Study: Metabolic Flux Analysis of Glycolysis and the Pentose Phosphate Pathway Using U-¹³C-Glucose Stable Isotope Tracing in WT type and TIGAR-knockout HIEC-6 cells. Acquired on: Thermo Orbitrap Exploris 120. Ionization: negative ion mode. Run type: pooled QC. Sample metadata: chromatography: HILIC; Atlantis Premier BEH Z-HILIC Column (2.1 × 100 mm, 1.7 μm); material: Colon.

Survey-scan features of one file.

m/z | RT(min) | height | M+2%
345.0154 | 4.86 | 2.1e5 | -
492.9903 | 4.86 | 1.9e5 | -
114.9341 | 4.88 | 5.7e5 | -
118.9695 | 4.88 | 1.5e5 | -
427.0185 | 4.88 | 1.5e5 | -
143.9914 | 4.89 | 2.7e5 | -
237.9524 | 4.90 | 1.8e5 | -
562.9877 | 4.90 | 1.8e5 | -
328.9842 | 4.90 | 1.6e5 | -
738.9998 | 4.90 | 1.3e5 | -
563.9862 | 4.91 | 1.8e5 | -
118.9695 | 4.91 | 1.7e5 | -
509.0218 | 4.91 | 1.3e5 | -
131.0350 | 4.92 | 1.6e5 | -
644.9902 | 4.92 | 1.2e5 | -
145.0268 | 4.93 | 2.8e5 | -
193.0652 | 4.93 | 2.8e5 | -
98.9490 | 4.93 | 2.5e5 | -
161.0216 | 4.93 | 2.4e5 | -
135.0424 | 4.93 | 2.2e5 | -
160.0376 | 4.93 | 2.0e5 | -
96.0203 | 4.93 | 1.7e5 | -
80.0016 | 4.93 | 1.6e5 | -
133.0268 | 4.93 | 1.5e5 | -
144.0316 | 4.93 | 1.5e5 | -
118.0159 | 4.93 | 1.4e5 | -
119.0237 | 4.93 | 1.2e5 | -
117.0207 | 4.93 | 1.2e5 | -
399.9796 | 4.94 | 3.0e5 | -
751.9544 | 4.94 | 1.2e5 | -
286.0601 | 4.96 | 5.4e5 | -
166.0179 | 4.96 | 2.1e5 | -
131.0462 | 4.97 | 1.3e5 | -
481.9828 | 4.97 | 5.5e5 | -
271.0007 | 4.98 | 4.5e5 | -
116.9725 | 4.99 | 4.7e5 | -
668.9521 | 5.00 | 1.3e5 | -
669.9511 | 5.00 | 1.2e5 | -
177.9030 | 5.01 | 2.1e5 | -
145.0268 | 5.02 | 3.0e5 | -
118.0159 | 5.02 | 1.5e5 | -
121.0156 | 5.02 | 1.5e5 | -
109.0156 | 5.02 | 1.2e5 | -
314.9301 | 5.03 | 1.7e5 | -
160.0377 | 5.03 | 2.8e5 | -
266.9091 | 5.03 | 2.4e5 | -
161.0217 | 5.03 | 2.2e5 | -
96.0203 | 5.03 | 1.9e5 | -
133.0268 | 5.03 | 1.7e5 | -
80.0016 | 5.03 | 1.6e5 | -
146.0346 | 5.03 | 1.5e5 | -
144.0315 | 5.03 | 1.5e5 | -
119.0237 | 5.03 | 1.3e5 | -
117.0208 | 5.03 | 1.2e5 | -
104.0128 | 5.03 | 1.2e5 | -
250.9759 | 5.03 | 1.2e5 | -
89.0244 | 5.04 | 3.4e5 | -
555.1810 | 5.04 | 2.2e5 | -
112.9856 | 5.04 | 1.5e5 | -
338.9838 | 5.04 | 1.2e5 | -
152.9958 | 5.05 | 9.0e5 | -
533.0898 | 5.05 | 4.4e5 | -
378.0547 | 5.05 | 3.9e5 | -
78.9591 | 5.05 | 3.9e5 | -
688.1244 | 5.05 | 3.9e5 | -
556.1642 | 5.05 | 3.7e5 | -
615.0922 | 5.05 | 3.6e5 | -
542.0615 | 5.05 | 3.6e5 | -
460.0586 | 5.05 | 3.5e5 | -
201.0710 | 5.05 | 3.4e5 | -
103.0037 | 5.05 | 3.1e5 | -
216.0989 | 5.05 | 3.0e5 | -
330.9873 | 5.05 | 3.0e5 | -
272.0070 | 5.05 | 2.8e5 | -
400.0365 | 5.05 | 2.5e5 | -
215.0457 | 5.05 | 2.1e5 | -
165.0404 | 5.05 | 2.0e5 | -
329.9892 | 5.05 | 2.0e5 | -
190.9860 | 5.05 | 1.9e5 | -
236.0306 | 5.05 | 1.7e5 | -
770.1270 | 5.05 | 1.7e5 | -
185.0567 | 5.05 | 1.5e5 | -
353.9661 | 5.05 | 1.3e5 | -
779.0983 | 5.05 | 1.3e5 | -
433.9746 | 5.05 | 1.3e5 | -
311.9792 | 5.05 | 1.2e5 | -
508.0039 | 5.05 | 1.2e5 | -
274.0043 | 5.05 | 1.2e5 | -
318.0336 | 5.05 | 1.2e5 | -
494.9937 | 5.05 | 1.2e5 | -
515.9773 | 5.05 | 1.2e5 | -
502.9896 | 5.05 | 1.2e5 | -
195.0510 | 5.06 | 6.3e5 | -
759.2438 | 5.06 | 4.2e5 | -
284.9195 | 5.06 | 2.4e5 | -
697.0953 | 5.06 | 2.4e5 | -
624.0642 | 5.06 | 1.9e5 | -
352.9688 | 5.06 | 1.8e5 | -
351.9713 | 5.06 | 1.6e5 | -
420.9868 | 5.06 | 1.3e5 | -
434.9723 | 5.06 | 1.3e5 | -
114.0560 | 5.06 | 1.2e5 | -
98.9490 | 5.06 | 2.9e5 | -
307.1146 | 5.06 | 1.6e5 | -
625.2573 | 5.06 | 1.5e5 | -
135.0299 | 5.06 | 1.5e5 | -
272.8831 | 5.08 | 1.1e6 | -
273.8830 | 5.08 | 2.4e5 | -
196.9101 | 5.09 | 1.9e5 | -
167.9972 | 5.09 | 1.2e5 | -
196.9034 | 5.10 | 6.5e5 | -
117.9287 | 5.10 | 1.1e6 | -
160.0377 | 5.11 | 2.4e5 | -
145.0268 | 5.11 | 2.4e5 | -
238.9687 | 5.11 | 2.0e5 | -
135.0425 | 5.11 | 1.9e5 | -
161.0217 | 5.11 | 1.7e5 | -
133.0268 | 5.11 | 1.6e5 | -
146.0346 | 5.11 | 1.5e5 | -
574.9935 | 5.11 | 1.4e5 | -
80.0016 | 5.11 | 1.4e5 | -
144.0316 | 5.11 | 1.3e5 | -
116.9725 | 5.12 | 4.6e5 | -
143.9914 | 5.12 | 2.5e5 | -
410.9873 | 5.12 | 2.0e5 | -
562.9877 | 5.13 | 1.7e5 | -
345.0153 | 5.13 | 1.3e5 | -
177.8953 | 5.13 | 1.2e5 | -
398.9819 | 5.14 | 2.2e5 | -
482.9821 | 5.14 | 1.9e5 | 24
316.9789 | 5.15 | 1.8e5 | -
480.9848 | 5.16 | 3.6e5 | -
481.9829 | 5.17 | 5.8e5 | -
563.9862 | 5.17 | 1.9e5 | -
116.9724 | 5.17 | 4.5e5 | -
645.9898 | 5.17 | 1.4e5 | -
135.8948 | 5.19 | 3.0e5 | -
116.9724 | 5.20 | 4.5e5 | -
176.8952 | 5.20 | 7.8e5 | -
114.9341 | 5.20 | 4.8e5 | -
346.0557 | 5.20 | 3.5e5 | -
145.0268 | 5.20 | 2.4e5 | -
146.0346 | 5.20 | 1.6e5 | -
144.0316 | 5.20 | 1.4e5 | -
80.0016 | 5.20 | 1.4e5 | -
133.0268 | 5.20 | 1.3e5 | -
192.9114 | 5.21 | 7.3e5 | -
306.0765 | 5.21 | 6.2e5 | 5
236.9710 | 5.22 | 1.1e6 | -
328.0584 | 5.22 | 1.5e5 | -
664.1175 | 5.23 | 6.3e5 | -
78.9590 | 5.23 | 2.6e5 | -
283.0285 | 5.23 | 1.8e5 | -
161.0455 | 5.24 | 9.8e5 | -
99.0451 | 5.24 | 2.6e5 | -
686.0991 | 5.24 | 2.0e5 | -
211.9291 | 5.24 | 1.7e5 | -
447.0347 | 5.24 | 1.3e5 | -
260.9708 | 5.24 | 1.2e5 | -
137.8918 | 5.24 | 1.2e5 | -
116.9725 | 5.25 | 4.5e5 | -
89.0243 | 5.26 | 3.2e5 | -
202.0263 | 5.26 | 1.7e5 | -
284.9196 | 5.28 | 1.4e5 | -
726.0420 | 5.28 | 1.5e5 | -
684.0837 | 5.29 | 7.5e5 | -
562.0361 | 5.29 | 7.1e5 | -
644.0391 | 5.29 | 4.4e5 | -
744.1047 | 5.29 | 4.3e5 | -
724.0762 | 5.29 | 2.6e5 | -
719.0198 | 5.29 | 1.9e5 | -
806.0788 | 5.29 | 1.8e5 | -
166.9837 | 5.29 | 1.6e5 | -
102.0561 | 5.29 | 1.4e5 | -
706.0658 | 5.29 | 1.3e5 | -
73.5674 | 5.30 | 1.6e5 | -
216.0989 | 5.30 | 1.6e5 | -
165.0404 | 5.31 | 1.8e5 | -
831.1367 | 5.31 | 1.1e6 | -
853.1183 | 5.31 | 8.1e5 | -
318.0765 | 5.31 | 5.1e5 | -
200.9863 | 5.31 | 3.6e5 | -
866.0734 | 5.31 | 3.5e5 | -
809.1554 | 5.31 | 3.4e5 | -
1022.1515 | 5.31 | 3.3e5 | -
246.9712 | 5.32 | 1.0e6 | -
262.9842 | 5.32 | 9.7e5 | -
84.9386 | 5.32 | 9.1e5 | -
303.0834 | 5.32 | 7.7e5 | -
86.9543 | 5.32 | 7.2e5 | -
375.0185 | 5.32 | 5.1e5 | -
163.9657 | 5.32 | 3.7e5 | -
403.5553 | 5.32 | 3.7e5 | -
331.0554 | 5.32 | 3.3e5 | -
244.9737 | 5.32 | 3.3e5 | -
140.9811 | 5.32 | 3.2e5 | -
209.9499 | 5.32 | 3.1e5 | -
134.0472 | 5.32 | 2.9e5 | -
121.9704 | 5.32 | 2.5e5 | -
697.1089 | 5.32 | 2.4e5 | -
100.9260 | 5.32 | 2.2e5 | -
198.9577 | 5.32 | 2.2e5 | -
741.0784 | 5.32 | 2.1e5 | -
755.0327 | 5.32 | 2.1e5 | -
137.9865 | 5.32 | 2.0e5 | -
376.1013 | 5.32 | 2.0e5 | -
132.9235 | 5.32 | 1.8e5 | -
85.9388 | 5.32 | 1.7e5 | -
577.9917 | 5.32 | 1.5e5 | -
83.9309 | 5.32 | 1.4e5 | -
305.9377 | 5.32 | 1.4e5 | -
357.0349 | 5.32 | 1.4e5 | -
237.0913 | 5.32 | 1.3e5 | -
98.9391 | 5.33 | 8.8e5 | -
308.0987 | 5.33 | 7.2e5 | -
147.0430 | 5.33 | 6.8e5 | -
102.9319 | 5.33 | 6.2e5 | -
323.9484 | 5.33 | 4.6e5 | -
135.0425 | 5.33 | 4.6e5 | -
225.9811 | 5.33 | 4.3e5 | -
719.0964 | 5.33 | 4.2e5 | -
228.9605 | 5.33 | 4.0e5 | -
96.0203 | 5.33 | 3.8e5 | -
133.0142 | 5.33 | 3.4e5 | -
85.0295 | 5.33 | 3.3e5 | -
80.0014 | 5.33 | 3.3e5 | -
766.9866 | 5.33 | 3.2e5 | -
188.0020 | 5.33 | 3.1e5 | -
203.0739 | 5.33 | 3.0e5 | -
129.0193 | 5.33 | 3.0e5 | -
228.9445 | 5.33 | 2.9e5 | -
100.0404 | 5.33 | 2.9e5 | -
71.0139 | 5.33 | 2.3e5 | -
574.9714 | 5.33 | 2.3e5 | -
103.9494 | 5.33 | 2.1e5 | -
290.0881 | 5.33 | 2.0e5 | -
935.0212 | 5.33 | 1.7e5 | -
199.9864 | 5.33 | 1.6e5 | -
214.8593 | 5.33 | 1.5e5 | -
109.9340 | 5.33 | 1.4e5 | -
156.9598 | 5.33 | 1.4e5 | -
743.0080 | 5.33 | 1.3e5 | -
210.9338 | 5.33 | 1.2e5 | -
563.0156 | 5.33 | 1.1e6 | -
261.9866 | 5.33 | 9.6e5 | -
98.0247 | 5.33 | 9.2e5 | -
540.0327 | 5.33 | 7.9e5 | -
351.0131 | 5.33 | 7.6e5 | -
191.0196 | 5.33 | 6.5e5 | -
353.0374 | 5.33 | 6.0e5 | -
145.0269 | 5.33 | 5.3e5 | -
372.9632 | 5.33 | 4.9e5 | -
200.0564 | 5.33 | 4.3e5 | -
137.9653 | 5.33 | 4.1e5 | -
160.0377 | 5.33 | 4.1e5 | -
118.0159 | 5.33 | 4.0e5 | -
731.0508 | 5.33 | 3.9e5 | -
506.0851 | 5.33 | 3.6e5 | -
744.0064 | 5.33 | 3.6e5 | -
544.0534 | 5.33 | 3.3e5 | -
121.0156 | 5.33 | 3.0e5 | -
265.1478 | 5.33 | 2.8e5 | -
552.9893 | 5.33 | 2.7e5 | -
117.0207 | 5.33 | 2.7e5 | -
225.9660 | 5.33 | 2.7e5 | -
936.0206 | 5.33 | 2.5e5 | -
84.0454 | 5.33 | 2.4e5 | -
104.0128 | 5.33 | 2.3e5 | -
331.0082 | 5.33 | 2.2e5 | -
566.0364 | 5.33 | 2.2e5 | -
113.9262 | 5.33 | 2.2e5 | -
430.0017 | 5.33 | 2.2e5 | -
735.0695 | 5.33 | 2.0e5 | -
92.0128 | 5.33 | 1.9e5 | -
553.9876 | 5.33 | 1.8e5 | -
136.0264 | 5.33 | 1.8e5 | -
330.0766 | 5.33 | 1.7e5 | -
211.0282 | 5.33 | 1.7e5 | -
557.0076 | 5.33 | 1.6e5 | -
199.9656 | 5.33 | 1.6e5 | -
109.0155 | 5.33 | 1.5e5 | -
578.9905 | 5.33 | 1.4e5 | -
178.8441 | 5.33 | 1.4e5 | -
294.8311 | 5.33 | 1.3e5 | -
185.9690 | 5.34 | 9.3e5 | -
166.9599 | 5.34 | 9.0e5 | -
111.0087 | 5.34 | 8.5e5 | -
317.9921 | 5.34 | 6.2e5 | -
562.0166 | 5.34 | 6.1e5 | -
732.0500 | 5.34 | 6.1e5 | -
550.0618 | 5.34 | 5.9e5 | -
337.0505 | 5.34 | 5.8e5 | -
372.9955 | 5.34 | 5.2e5 | -
89.0244 | 5.34 | 4.9e5 | -
138.9493 | 5.34 | 4.5e5 | -
253.9873 | 5.34 | 4.2e5 | -
263.9819 | 5.34 | 4.0e5 | -
100.9323 | 5.34 | 3.5e5 | -
745.0040 | 5.34 | 3.2e5 | -
753.0339 | 5.34 | 3.1e5 | -
765.9886 | 5.34 | 2.7e5 | -
923.0654 | 5.34 | 2.2e5 | -
575.9693 | 5.34 | 2.1e5 | -
239.0773 | 5.34 | 2.0e5 | -
748.0233 | 5.34 | 1.7e5 | -
101.0244 | 5.34 | 1.6e5 | -
142.9443 | 5.34 | 1.5e5 | -
302.0515 | 5.34 | 1.5e5 | -
922.0668 | 5.34 | 1.4e5 | -
212.0750 | 5.34 | 1.3e5 | -
173.0091 | 5.35 | 9.9e5 | -
754.0327 | 5.35 | 4.1e5 | -
307.1146 | 5.35 | 3.4e5 | -
310.0713 | 5.35 | 3.0e5 | -
133.0268 | 5.35 | 2.6e5 | -
132.9002 | 5.35 | 2.1e5 | -
250.9759 | 5.35 | 1.9e5 | -
144.0315 | 5.35 | 1.9e5 | -
185.0454 | 5.35 | 1.7e5 | -
112.0153 | 5.35 | 1.6e5 | -
180.8420 | 5.35 | 1.4e5 | -
256.2363 | 5.35 | 1.4e5 | -
229.9585 | 5.35 | 1.4e5 | -
301.0652 | 5.35 | 7.7e5 | -
84.9906 | 5.35 | 5.0e5 | -
426.1615 | 5.35 | 3.8e5 | -
218.9421 | 5.35 | 3.6e5 | -
115.0037 | 5.35 | 3.5e5 | -
527.0180 | 5.35 | 1.6e5 | -
143.9758 | 5.35 | 1.5e5 | -
335.0028 | 5.35 | 1.4e5 | -
514.0647 | 5.35 | 1.2e5 | -
88.0403 | 5.36 | 8.9e5 | -
250.0308 | 5.36 | 6.4e5 | -
231.0234 | 5.36 | 4.0e5 | -
323.0470 | 5.36 | 2.6e5 | -
345.0288 | 5.36 | 2.2e5 | -
325.0243 | 5.36 | 1.9e5 | -
336.0009 | 5.36 | 1.7e5 | -
549.0000 | 5.36 | 1.6e5 | -
316.8900 | 5.37 | 2.8e5 | -
238.9126 | 5.37 | 2.1e5 | -
357.9827 | 5.37 | 1.8e5 | -
248.9686 | 5.38 | 7.8e5 | -
247.9702 | 5.38 | 4.6e5 | -
225.0992 | 5.38 | 4.5e5 | -
236.0152 | 5.38 | 2.6e5 | -
332.0340 | 5.38 | 1.9e5 | -
249.9660 | 5.38 | 1.5e5 | -
145.0268 | 5.38 | 2.6e5 | -
196.9100 | 5.38 | 2.5e5 | -
96.0203 | 5.38 | 2.1e5 | -
240.8707 | 5.38 | 1.7e5 | -
154.0121 | 5.38 | 1.4e5 | -
314.9301 | 5.38 | 1.4e5 | -
176.8952 | 5.39 | 1.0e6 | -
236.9528 | 5.39 | 7.3e5 | -
231.0622 | 5.39 | 4.1e5 | -
154.9474 | 5.39 | 2.1e5 | -
143.9156 | 5.39 | 1.2e5 | -
192.9113 | 5.40 | 9.4e5 | -
114.9341 | 5.40 | 5.2e5 | -
261.0727 | 5.40 | 3.1e5 | -
323.0281 | 5.40 | 1.4e5 | -
357.1415 | 5.40 | 1.3e5 | -
237.9523 | 5.40 | 1.3e5 | -
194.9149 | 5.40 | 1.2e5 | -
398.9818 | 5.42 | 1.5e5 | -
146.9660 | 5.42 | 1.3e5 | -
194.8964 | 5.42 | 1.2e5 | -
257.0778 | 5.43 | 1.6e5 | -
316.9788 | 5.43 | 1.5e5 | -
217.0029 | 5.44 | 5.3e5 | -
345.1414 | 5.44 | 2.3e5 | -
265.0829 | 5.44 | 1.5e5 | -
334.1257 | 5.45 | 2.0e5 | -
93.0206 | 5.45 | 7.1e5 | -
270.0029 | 5.45 | 2.9e5 | -
145.0268 | 5.45 | 2.6e5 | -
387.0258 | 5.45 | 2.0e5 | -
133.0268 | 5.45 | 1.7e5 | -
80.0016 | 5.45 | 1.4e5 | -
144.0316 | 5.46 | 1.5e5 | -
188.0564 | 5.47 | 7.4e5 | -
128.0353 | 5.47 | 3.1e5 | -
317.9765 | 5.47 | 2.1e5 | -
480.9848 | 5.47 | 2.1e5 | -
143.9914 | 5.47 | 1.5e5 | -
118.9695 | 5.47 | 1.3e5 | -
481.9828 | 5.48 | 3.7e5 | -
223.0200 | 5.48 | 2.4e5 | -
283.0285 | 5.48 | 2.2e5 | -
161.0217 | 5.48 | 1.7e5 | -
211.9292 | 5.48 | 1.7e5 | -
119.0237 | 5.48 | 1.5e5 | -
146.0346 | 5.48 | 1.5e5 | -
447.0346 | 5.48 | 1.3e5 | -
170.0458 | 5.48 | 1.2e5 | -
194.9175 | 5.48 | 1.2e5 | -
305.0230 | 5.48 | 2.9e5 | -
